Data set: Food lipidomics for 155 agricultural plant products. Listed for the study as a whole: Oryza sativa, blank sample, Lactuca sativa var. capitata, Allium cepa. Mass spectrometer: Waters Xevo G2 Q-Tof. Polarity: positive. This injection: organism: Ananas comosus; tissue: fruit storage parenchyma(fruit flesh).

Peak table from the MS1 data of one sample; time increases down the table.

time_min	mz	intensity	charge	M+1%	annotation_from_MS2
3.72	835.532	4.7e3	1	56
3.73	366.374	2.0e3	-	-
3.74	429.372	3.5e3	-	-
3.74	451.354	2.4e3	-	-
3.74	712.492	1.4e3	-	-
3.74	754.534	1.3e3	-	-
3.74	712.482	1.1e3	-	-
3.76	820.582	2.1e3	1	57
3.76	863.605	1.1e3	-	-
3.77	797.516	7.7e3	1	54
3.77	862.590	1.8e3	-	-
3.77	778.520	1.4e3	-	-
3.77	813.488	1.3e3	-	-
3.77	908.640	1.1e3	1	67
3.78	792.559	8.8e4	1	50
3.78	613.481	1.4e4	1	42
3.78	834.597	5.5e3	1	42
3.78	833.583	5.4e3	-	-
3.78	806.574	3.9e3	1	38
3.78	1573.045	2.6e3	1	46
3.78	335.257	1.5e3	-	-
3.78	883.433	1.2e3	1	28
3.80	427.376	1.0e4	1	25
3.83	738.505	1.9e4	1	44	PE 36:5, C41H72NO8P [M+H]+
3.83	784.559	8.0e3	-	-
3.83	764.539	2.5e3	-	-
3.83	447.342	2.1e3	-	-
3.83	391.280	1.9e3	-	-
3.83	747.518	1.5e3	-	-
3.84	780.553	2.3e4	1	49	PC 36:5, C44H78NO8P [M+H]+
3.84	702.505	2.5e3	-	-
3.84	787.573	1.4e3	-	-
3.86	932.628	6.6e4	1	54
3.86	937.581	1.1e4	1	58
3.86	591.495	3.5e3	-	-
3.88	730.534	1.3e3	1	53
3.88	882.609	1.1e3	-	-
3.90	810.572	3.1e3	1	43
3.90	769.546	1.1e3	-	-
3.92	958.647	5.0e4	1	60
